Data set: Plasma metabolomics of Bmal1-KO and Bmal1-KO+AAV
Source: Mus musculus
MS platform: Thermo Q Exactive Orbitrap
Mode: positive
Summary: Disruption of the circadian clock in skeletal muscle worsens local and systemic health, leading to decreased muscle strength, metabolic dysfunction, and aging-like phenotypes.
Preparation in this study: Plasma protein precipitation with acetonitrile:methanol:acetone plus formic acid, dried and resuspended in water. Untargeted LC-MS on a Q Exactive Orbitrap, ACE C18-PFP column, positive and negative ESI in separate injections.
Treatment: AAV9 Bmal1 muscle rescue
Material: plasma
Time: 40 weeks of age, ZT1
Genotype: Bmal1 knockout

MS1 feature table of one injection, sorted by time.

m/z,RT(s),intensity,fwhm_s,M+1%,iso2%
311.159,448,1.3e5,2,23,-
192.138,449,5.5e5,3,14,-
300.201,449,1.0e6,2,13,2
283.174,449,7.2e5,2,14,-
328.232,449,4.7e5,2,14,-
254.135,449,2.7e5,2,9,-
122.547,449,1.2e5,1,-,-
257.146,449,1.2e5,5,-,-
305.156,449,5.4e5,2,13,11
132.102,449,1.3e5,3,-,-
99.513,449,1.1e6,1,-,-
100.510,449,4.6e5,1,-,-
112.018,449,4.6e5,1,-,-
98.014,449,4.1e5,1,-,-
184.985,449,2.4e5,1,-,-
108.518,449,2.1e5,1,-,-
109.522,449,1.9e5,1,-,-
338.086,450,2.7e5,3,18,-
230.102,450,1.8e5,2,11,-
162.054,450,1.3e5,3,-,-
122.547,451,1.5e5,1,-,-
218.066,451,1.5e5,7,11,10
326.086,452,1.5e5,2,15,-
132.044,453,3.2e5,2,8,-
127.039,453,3.0e5,3,7,-
150.055,453,1.7e5,2,-,-
175.053,453,1.1e6,3,7,3
367.149,454,4.3e5,4,19,4
370.168,454,2.1e5,4,23,-
188.074,454,1.5e5,2,-,-
254.135,454,6.7e5,3,11,-
85.029,454,1.4e5,3,-,-
264.126,455,2.1e5,2,13,-
250.037,455,1.4e5,3,-,-
254.992,456,1.6e5,3,11,-
229.104,456,1.8e5,3,-,-
189.112,456,3.0e5,2,10,-
314.180,456,2.2e5,2,16,-
342.211,456,1.6e5,2,15,-
319.135,456,1.6e5,2,14,-
297.154,456,1.2e5,2,17,-
181.060,457,2.0e5,2,7,-
206.044,458,1.8e5,3,11,-
111.020,458,1.0e6,1,-,-
99.513,458,8.5e5,1,-,-
112.018,458,3.8e5,1,-,-
100.510,458,3.6e5,1,-,-
98.014,458,2.4e5,1,-,-
140.528,458,2.3e5,2,-,-
184.985,458,2.0e5,1,-,-
231.170,458,2.0e5,2,13,-
122.547,458,1.8e5,1,-,-
109.522,458,1.7e5,1,-,-
152.036,458,1.7e5,2,12,-
150.055,459,2.1e5,2,9,-
244.063,459,1.4e5,3,11,-
183.065,459,1.2e5,3,-,-
285.003,459,1.3e5,3,12,-
280.048,459,1.2e5,3,-,-
197.128,461,3.9e5,3,9,-
288.176,461,2.0e5,3,43,-
413.140,462,1.5e5,2,21,-
344.227,462,1.0e6,2,15,3
327.200,462,3.5e5,2,14,-
349.182,462,2.7e5,2,18,-
372.258,462,2.1e5,2,17,-
195.076,463,2.8e5,2,10,-
177.999,464,6.1e5,3,5,9
174.055,464,4.5e5,3,11,-
232.619,465,3.3e5,3,25,-
224.091,465,5.1e5,2,11,5
164.070,465,3.1e5,2,9,-
144.102,466,1.7e5,2,-,-
190.107,466,5.3e5,2,-,-
145.035,466,2.4e5,86,-,-
123.040,466,1.6e5,15,-,-
91.028,466,1.5e5,86,-,-
81.521,466,4.4e5,4,-,-
70.013,466,3.2e5,2,-,-
185.164,466,1.7e5,2,-,-
74.024,466,3.1e5,1,-,-
261.123,467,2.7e5,2,-,-
148.103,467,1.7e5,2,-,-
264.142,467,5.0e5,2,-,-
224.110,467,3.5e5,2,-,-
234.131,467,2.4e5,2,-,-
120.074,467,1.3e5,2,-,-
125.986,467,7.8e5,11,-,-
173.079,467,3.5e5,2,-,-
252.080,467,3.4e5,3,-,-
172.073,467,1.8e5,1,-,-
222.094,467,1.8e5,2,-,-
74.024,467,4.9e5,2,-,-
221.092,467,4.7e5,3,-,-
204.090,467,2.6e5,2,-,-
434.186,467,2.6e5,2,25,-
195.076,467,2.2e5,2,-,-
77.038,467,2.0e5,1,-,-
249.060,467,4.2e5,3,-,-
75.030,467,4.1e5,2,-,-
349.172,467,2.7e5,1,-,-
240.105,467,1.7e5,1,-,-
143.072,468,7.7e5,2,-,-
170.060,468,7.2e5,2,11,-
163.094,468,6.1e5,3,-,-
151.035,468,2.9e5,58,-,-
346.155,468,1.7e5,1,-,-
160.075,468,8.8e5,3,-,-
115.053,468,4.8e5,2,-,-
231.112,468,3.0e5,2,-,-
232.116,468,1.7e5,2,-,-
237.085,468,2.0e5,2,-,-
117.066,468,1.7e5,2,-,-
157.076,468,1.2e5,3,-,-
142.065,468,3.4e5,3,-,-
205.598,468,2.6e5,2,-,-
203.082,468,1.9e5,2,-,-
158.060,468,1.7e5,2,-,-
232.154,468,1.6e5,3,-,-
289.048,468,1.6e5,4,-,-
431.168,468,1.8e5,1,-,-
220.182,468,1.3e5,327,-,-
120.044,469,2.9e5,2,-,-
197.080,469,1.4e5,2,-,-
138.055,469,1.8e5,3,-,-
215.125,469,1.6e5,6,-,-
363.161,469,1.2e5,2,-,-
143.039,470,5.1e5,171,-,-
120.024,470,3.1e5,55,-,-
358.206,470,2.9e5,2,17,-
189.148,470,1.6e5,3,13,-
88.024,470,2.9e5,54,-,-
152.070,470,2.0e5,3,-,-
257.146,470,1.3e5,3,-,-
156.042,471,6.1e5,17,-,-
264.141,472,3.1e5,2,17,-
261.122,472,1.8e5,2,15,-
388.253,473,8.1e5,2,19,3
371.227,473,2.0e5,2,18,-
393.208,473,1.6e5,2,17,-
125.023,475,4.8e5,2,6,-
153.018,475,3.0e5,3,8,-
185.164,476,1.6e5,2,11,-
263.138,477,1.6e5,3,-,-
254.101,478,1.7e5,2,-,-
287.160,478,1.7e5,3,33,-
83.536,478,1.4e5,143,-,-
130.159,478,9.3e5,4,9,-
228.062,480,2.8e5,2,14,-
146.060,480,2.7e5,3,-,-
402.232,480,1.8e5,2,-,-
208.060,480,4.9e5,2,11,-
189.148,481,2.1e5,11,12,-
253.081,481,2.1e5,2,12,-
122.547,482,4.4e5,1,-,-
432.279,482,5.1e5,2,21,-
143.070,482,3.3e5,3,8,-
125.060,482,2.8e5,4,-,-
360.068,482,2.3e5,2,17,-
415.252,482,1.1e5,2,25,-
229.100,483,1.5e5,2,-,-
197.128,483,2.0e5,3,-,-
233.055,483,1.4e5,3,-,-
185.128,483,1.2e5,2,-,-
168.562,484,2.1e5,2,-,-
180.070,484,2.0e5,2,15,-
197.100,484,1.6e5,2,-,-
127.112,484,7.1e5,3,9,-
407.191,484,3.1e5,3,21,-
211.130,484,1.6e5,11,13,-
325.084,485,1.4e5,3,20,-
245.185,485,1.6e5,2,-,-
261.086,485,1.2e5,2,15,-
208.060,486,6.2e5,2,11,-
490.238,487,2.8e5,2,46,-
123.040,487,1.4e5,142,-,-
162.055,487,5.2e5,3,12,-
118.065,487,4.2e5,3,8,-
196.039,487,2.6e5,3,8,-
175.078,487,2.2e5,2,-,-
224.029,487,1.8e5,3,11,-
225.109,487,1.6e5,2,-,-
150.536,487,1.6e5,3,-,-
77.039,487,1.6e5,3,-,-
192.105,488,3.8e5,2,8,6
155.012,488,1.5e5,3,-,-
173.023,488,1.5e5,3,-,-
142.547,488,1.3e5,3,-,-
226.143,488,3.5e5,2,13,-
263.102,488,2.4e5,3,-,-
227.127,489,1.2e5,3,-,-
172.096,490,9.6e5,3,9,-
224.040,490,6.3e5,3,7,8
134.027,490,5.7e5,3,4,-
156.042,490,4.5e5,6,-,-
476.306,490,2.7e5,2,25,-
265.154,490,2.1e5,2,16,-
377.144,491,5.0e5,2,18,-
290.133,491,3.4e5,2,29,-
275.105,493,3.2e5,3,15,-
264.053,493,2.1e5,3,9,-
269.008,493,1.5e5,3,12,-
255.097,493,3.1e5,2,11,-
162.055,493,2.0e5,3,-,-
116.071,493,1.4e5,23,-,-
174.112,495,4.7e5,3,8,-
128.107,495,4.1e5,3,8,-
245.095,495,1.7e5,3,11,-
156.102,495,1.4e5,3,-,-
318.190,495,2.3e5,3,17,-
263.138,495,2.2e5,3,17,-
245.185,495,1.2e5,2,-,-
133.052,496,9.1e5,3,-,-
257.980,496,2.7e5,4,9,-
304.132,496,1.4e5,2,14,-
311.000,496,1.2e5,3,-,-
132.044,496,1.1e6,3,8,-
226.143,496,8.2e5,2,13,-
265.096,496,8.0e5,2,17,-
247.086,496,3.3e5,2,17,-
334.016,496,1.8e5,3,14,-
292.989,496,1.5e5,3,13,-
249.102,496,1.2e5,2,19,-
264.105,496,2.6e5,2,15,53
150.055,496,1.2e5,3,-,-
146.093,497,5.2e5,2,7,-
261.086,497,3.8e5,3,17,8
164.070,497,3.1e5,2,11,-
188.070,497,2.5e5,3,11,-
190.083,497,1.4e5,2,-,-
385.160,497,1.2e5,2,-,-
144.080,497,8.8e5,2,11,-
362.083,497,8.6e5,2,17,3
171.138,497,3.2e5,4,11,-
210.041,497,1.3e5,2,-,-
520.332,497,1.5e5,2,28,-
306.136,498,2.1e5,3,15,-
226.089,498,1.7e5,3,14,-
205.097,500,5.4e5,1,-,-
208.116,500,4.0e5,1,-,-
188.070,500,2.7e5,1,-,-
98.014,500,2.2e5,1,-,-
191.089,500,1.7e5,1,-,-
109.522,500,1.6e5,1,-,-
319.138,500,2.0e5,2,17,-
244.027,500,5.1e5,2,12,-
318.167,500,2.2e5,3,57,-
203.127,501,5.2e5,2,8,-
121.101,501,1.9e5,3,10,-
168.065,501,1.9e5,2,-,-
107.086,501,1.3e5,3,-,-
225.109,501,5.9e5,3,10,-
185.117,501,5.7e5,2,10,-
149.096,501,3.1e5,3,12,-
216.123,501,2.8e5,3,11,-
246.169,501,7.5e5,3,11,-
276.126,501,4.1e5,2,13,4
169.086,501,2.3e5,10,10,-
180.065,502,8.3e5,3,10,-
211.144,502,2.4e5,2,15,-
213.148,502,2.2e5,3,12,-
135.117,502,1.7e5,3,12,-
192.065,502,5.7e5,3,11,-
195.137,502,1.5e5,3,11,-
279.133,503,2.0e5,2,16,-
88.076,504,5.4e5,230,-,-
122.547,504,5.0e5,1,-,-
234.131,505,2.5e5,2,19,-
109.522,505,3.2e5,2,-,-
81.521,505,3.0e5,56,-,-
113.017,505,1.2e5,2,-,-
112.018,505,8.2e5,3,-,-
156.042,505,7.7e5,7,-,-
205.097,505,7.1e5,2,11,-
208.115,505,5.1e5,2,13,27
170.117,505,4.1e5,3,11,-
184.985,505,3.4e5,2,-,-
188.070,505,3.4e5,2,12,-
148.977,505,3.1e5,55,-,-
145.035,505,2.3e5,165,-,-
191.089,505,2.3e5,2,13,-
188.128,505,2.2e5,3,-,-
115.964,505,1.6e5,2,-,-
111.522,505,1.4e5,2,-,-
186.980,505,1.3e5,3,-,-
223.988,505,1.3e5,3,14,-
132.102,506,9.5e5,3,6,-
171.993,506,5.9e5,83,4,-
100.510,506,5.0e5,3,-,-
196.094,506,4.9e5,2,9,-
199.987,506,4.0e5,28,-,-
98.014,506,3.8e5,3,-,-
91.028,506,1.6e5,225,-,-
100.011,506,1.5e5,142,-,-
108.518,506,1.4e5,3,-,-
104.107,506,1.2e5,3,-,-
156.102,506,6.9e5,3,9,-
86.097,506,2.5e5,3,-,-
166.086,507,1.2e5,4,-,-
354.193,507,3.3e5,3,63,-
202.144,507,1.5e5,2,-,-
230.024,508,4.4e5,2,10,-
208.042,508,4.2e5,2,12,-
137.031,508,2.2e5,3,-,-
120.081,508,1.2e5,3,-,-
91.054,508,6.3e5,3,9,-
146.036,508,4.0e5,3,-,-
176.070,508,3.8e5,3,12,-
157.544,508,3.3e5,3,14,-
149.555,508,1.3e5,3,-,-
238.044,508,1.3e5,3,-,-
76.040,508,7.6e5,3,-,-
239.138,508,3.7e5,2,12,6
431.736,509,2.4e5,3,59,-
122.027,509,1.5e5,3,-,-
206.084,509,7.3e5,2,8,6
334.139,509,6.7e5,2,17,4
184.096,510,3.9e5,3,10,-
109.065,510,2.0e5,3,-,-
236.055,511,1.6e5,3,11,-
83.086,511,1.1e5,3,-,-
192.065,511,2.9e5,2,10,-
497.133,512,6.4e5,3,23,7
204.123,512,4.4e5,3,11,-
226.143,512,2.9e5,3,14,-
158.117,512,1.6e5,3,-,-
419.727,512,1.7e5,2,49,-
81.070,513,2.0e5,6,8,-
137.132,513,1.0e6,4,11,-
127.112,513,1.1e6,3,9,-
137.059,514,2.5e5,3,8,-
155.070,514,1.8e5,3,9,-
173.080,514,1.4e5,3,-,-
374.893,514,3.3e5,5,69,-
153.091,514,2.4e5,55,9,-
213.111,514,1.8e5,4,15,-
258.169,515,2.7e5,4,15,-
127.075,515,2.2e5,101,-,-
235.093,515,1.8e5,7,12,-
172.096,515,1.4e5,3,-,-
211.143,515,4.0e5,2,13,-
206.084,516,2.7e5,3,8,-
230.138,516,1.5e5,6,14,-
251.185,517,1.3e5,5,13,-
273.166,517,1.3e5,5,16,-
204.123,517,5.6e5,3,10,-
158.117,517,1.3e5,3,-,-
271.114,518,1.2e5,4,16,-
146.060,518,4.3e5,2,9,-
174.055,518,3.7e5,2,12,-
214.047,518,1.9e5,2,11,-
145.122,519,1.9e5,9,9,-
270.169,521,2.4e5,2,16,-
153.054,521,2.7e5,3,9,-
171.065,521,1.9e5,2,11,-
149.059,522,1.2e5,3,-,-
196.094,522,3.6e5,2,10,-
76.040,522,5.2e5,2,-,-
99.081,522,3.8e5,4,7,-
279.136,522,1.8e5,3,14,-
156.102,522,1.6e5,3,-,-
148.039,522,1.5e5,5,-,-
88.040,522,9.2e5,2,4,-
132.029,522,8.3e5,3,4,-
160.024,522,5.3e5,2,5,-
200.016,522,3.8e5,2,6,-
138.013,522,2.2e5,3,-,-
149.521,522,2.1e5,3,-,-
74.024,522,1.9e5,2,-,-
309.021,522,1.7e5,4,-,-
232.985,523,3.1e5,4,8,-
95.086,523,1.3e5,7,-,-
307.078,523,7.8e5,2,15,2
249.075,523,3.6e5,2,16,-
194.066,523,2.7e5,2,-,-
191.544,523,2.1e5,3,15,-
203.052,524,2.9e5,3,-,-
280.153,524,2.4e5,2,19,-
181.083,524,1.5e5,5,-,-
157.086,525,5.0e5,3,9,-
175.096,525,2.6e5,3,9,-
129.091,525,2.3e5,327,-,-
123.044,526,2.0e5,4,9,-
258.169,526,1.2e5,3,-,-
162.054,526,6.4e5,2,11,-
529.797,527,4.1e5,3,56,-
251.102,527,9.9e5,3,12,3
310.175,528,1.4e5,4,41,-
619.344,528,1.4e5,3,39,-
122.547,529,4.1e5,2,-,-
156.042,530,5.4e5,45,-,-
195.099,530,1.6e5,2,-,-
155.106,531,9.8e5,3,10,-
120.044,531,6.5e5,3,7,-
109.101,531,3.9e5,3,9,-
138.055,531,3.2e5,3,8,-
149.045,532,1.3e5,5,-,-
167.055,532,1.3e5,5,-,-
433.112,533,2.4e5,3,23,-
122.547,533,6.1e5,1,-,-
